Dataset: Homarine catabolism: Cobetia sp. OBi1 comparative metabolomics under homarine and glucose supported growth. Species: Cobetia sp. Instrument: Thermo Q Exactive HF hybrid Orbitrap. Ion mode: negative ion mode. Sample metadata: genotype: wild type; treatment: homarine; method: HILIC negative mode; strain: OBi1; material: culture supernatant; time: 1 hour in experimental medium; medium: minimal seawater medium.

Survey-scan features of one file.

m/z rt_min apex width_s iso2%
122.975 6.97 4.1e5 62 -
172.991 6.98 1.3e7 17 5
107.035 7.00 7.4e5 3 -
132.056 7.00 4.9e5 3 -
91.029 7.00 4.1e5 4 -
128.034 7.01 4.8e5 15 -
138.019 7.11 5.6e5 14 -
94.029 7.11 5.6e5 13 -
76.969 7.16 2.3e6 60 -
92.050 7.28 4.2e5 80 -
96.976 7.31 6.7e5 38 -
107.035 7.31 4.7e5 4 -
214.082 7.35 4.8e5 5 -
75.008 7.38 1.2e6 14 -
80.916 7.44 3.4e6 17 -
78.918 7.46 2.9e6 17 -
75.008 7.50 6.4e5 41 -
96.976 7.52 6.1e5 8 -
142.917 7.52 3.9e5 16 -
254.882 7.54 6.7e5 17 -
252.885 7.55 6.8e5 17 -
107.035 7.60 8.6e5 4 -
91.029 7.60 4.5e5 4 -
138.019 7.61 4.5e5 6 -
76.969 7.70 2.4e6 283 -
228.034 7.72 1.4e6 15 -
107.035 7.72 8.0e5 3 -
132.056 7.72 5.3e5 5 -
205.160 7.81 6.3e5 427 -
259.074 7.82 3.8e5 74 -
95.979 7.87 1.0e6 45 -
107.035 7.88 1.1e6 8 -
132.056 7.88 6.7e5 4 -
94.029 7.88 4.2e5 27 -
91.029 7.88 4.1e5 9 -
145.051 7.88 4.0e5 7 -
313.932 7.88 3.8e5 45 -
138.019 7.90 9.2e5 15 -
411.058 7.91 1.0e6 44 -
165.981 7.91 7.5e5 17 -
214.081 8.01 4.0e5 5 -
167.997 8.03 9.9e5 12 -
152.002 8.03 6.7e5 12 -
95.979 8.06 1.0e6 42 -
107.035 8.14 1.5e6 4 -
83.024 8.14 1.4e6 5 -
166.054 8.14 1.3e6 231 -
132.056 8.14 7.5e5 4 -
145.051 8.14 5.5e5 5 -
92.024 8.14 4.3e5 5 -
81.045 8.14 4.0e5 11 -
82.029 8.14 3.8e5 5 -
137.986 8.17 7.2e6 14 4
214.082 8.18 4.6e5 7 -
96.976 8.20 7.8e5 93 -
96.969 8.40 4.6e5 16 -
134.894 8.42 5.1e5 12 -
288.910 8.42 3.8e5 18 -
210.932 8.43 1.1e6 15 -
286.913 8.43 8.4e5 18 -
208.935 8.46 2.9e6 15 -
149.045 8.48 7.1e5 12 -
93.044 8.59 3.9e5 11 -
187.097 8.61 1.2e6 11 -
80.964 8.62 1.2e6 26 -
214.080 8.65 5.2e5 156 -
88.003 8.67 6.8e5 12 -
132.056 8.70 4.5e5 5 -
145.051 8.87 4.3e5 5 -
107.035 8.98 8.6e5 5 -
132.056 8.98 3.9e5 5 -
177.981 9.02 4.7e5 12 -
167.057 9.11 6.6e5 13 -
159.077 9.14 9.3e5 13 -
129.019 9.15 8.0e5 14 -
107.035 9.22 8.3e5 5 -
65.013 9.22 4.2e5 5 -
107.035 9.28 1.0e6 4 -
132.056 9.28 4.8e5 4 -
96.976 9.29 6.6e5 14 -
115.003 9.32 1.3e6 15 -
61.987 9.36 9.1e6 15 -
230.013 9.36 4.5e6 14 4
190.991 9.39 4.3e5 18 -
141.066 9.48 6.7e5 14 -
214.081 9.49 4.6e5 8 -
96.976 9.51 6.6e5 8 -
95.975 9.57 3.3e6 12 -
173.082 9.57 3.7e5 12 -
93.034 9.59 3.8e5 213 -
212.075 9.60 1.4e8 937 4
210.060 9.60 3.8e5 20 -
107.035 9.63 9.2e5 14 -
116.928 9.63 6.6e5 247 -
132.056 9.63 5.8e5 14 -
91.029 9.63 4.8e5 14 -
145.051 9.63 4.5e5 9 -
120.056 9.63 4.3e5 4 -
61.987 9.65 9.1e6 10 -
160.061 9.65 1.6e6 10 -
61.987 9.73 1.0e7 12 -
194.906 9.76 5.0e5 249 -
137.940 9.77 9.4e5 50 -
137.940 9.85 9.8e5 7 -
214.080 9.85 5.8e5 309 -
107.035 9.88 1.0e6 6 -
132.056 9.88 5.0e5 8 -
96.976 9.93 7.0e5 15 -
128.032 9.94 2.4e6 14 -
61.987 9.97 1.0e7 22 -
83.024 10.00 1.2e6 8 -
91.029 10.00 6.1e5 9 -
65.013 10.00 4.2e5 5 -
137.940 10.10 1.0e6 12 -
96.976 10.19 6.9e5 13 -
229.018 10.22 4.1e5 11 -
94.980 10.25 2.0e7 368 -
137.940 10.29 1.1e6 53 -
145.051 10.30 5.9e5 5 -
92.024 10.30 3.9e5 4 -
135.944 10.32 2.7e6 121 -
96.976 10.33 6.8e5 6 -
175.061 10.35 3.8e5 12 -
95.979 10.37 1.1e6 141 -
61.987 10.51 8.6e6 22 -
107.035 10.52 1.7e6 7 -
132.056 10.52 1.1e6 4 -
91.029 10.52 6.9e5 7 -
145.051 10.52 5.6e5 7 -
214.081 10.52 5.2e5 8 -
120.056 10.52 4.9e5 6 -
121.051 10.52 4.8e5 5 -
171.067 10.52 4.6e5 5 -
131.036 10.52 4.5e5 5 -
105.045 10.52 4.3e5 4 -
148.051 10.52 3.8e5 7 -
157.051 10.52 3.8e5 4 -
257.013 10.55 4.0e5 14 -
165.019 10.66 4.7e6 14 -
121.029 10.66 1.8e6 15 -
310.903 10.76 4.7e5 146 -
91.058 10.76 3.9e5 13 -
61.987 10.79 8.5e6 24 -
214.081 10.90 4.7e5 8 -
351.042 10.96 2.0e6 16 -
96.976 10.98 7.2e5 57 -
61.987 11.04 7.7e6 9 -
157.061 11.05 4.1e5 13 -
74.993 11.16 6.7e5 91 -
61.987 11.24 7.1e6 12 -
229.018 11.24 2.6e6 15 5
83.024 11.32 1.1e6 5 -
132.056 11.32 7.7e5 4 -
91.029 11.32 7.6e5 4 -
65.013 11.32 4.0e5 4 -
148.051 11.32 3.7e5 4 -
107.035 11.33 1.6e6 4 -
145.051 11.33 7.5e5 3 -
92.024 11.33 4.3e5 5 -
146.045 11.42 9.4e5 12 -
214.081 11.42 5.2e5 19 -
107.035 11.44 1.4e6 5 -
132.056 11.44 6.3e5 11 -
145.051 11.44 5.5e5 4 -
91.029 11.44 5.2e5 10 -
92.024 11.44 4.2e5 9 -
65.013 11.44 4.0e5 6 -
154.947 11.49 2.3e6 206 -
61.987 11.52 7.3e6 25 -
172.957 11.55 7.0e6 207 -
96.976 11.56 7.5e5 49 -
214.082 11.63 5.1e5 6 -
174.954 11.69 5.2e5 181 -
173.957 11.72 7.2e5 200 -
232.925 11.74 9.8e5 166 -
107.035 11.80 9.4e5 5 -
65.013 11.80 4.9e5 6 -
91.029 11.80 4.5e5 5 -
145.051 11.80 4.0e5 7 -
200.986 11.81 4.4e5 17 -
214.081 11.97 4.5e5 35 -
61.987 11.98 6.8e6 17 -
80.964 12.00 8.2e5 17 -
121.044 12.08 6.3e6 10 1
77.053 12.08 4.4e5 9 -
117.018 12.08 4.4e5 12 -
171.016 12.09 1.4e6 11 -
61.987 12.17 6.0e6 4 -
61.987 12.23 6.0e6 14 -
107.035 12.23 9.9e5 8 -
107.035 12.37 1.0e6 4 -
132.056 12.37 5.9e5 5 -
145.051 12.37 5.7e5 4 -
91.029 12.37 4.1e5 6 -
68.013 12.37 3.8e5 4 -
416.146 12.40 5.5e5 12 -
353.150 12.42 5.7e6 14 -
352.147 12.42 7.4e5 14 -
61.987 12.50 5.7e6 14 -
103.003 12.53 4.0e5 10 -
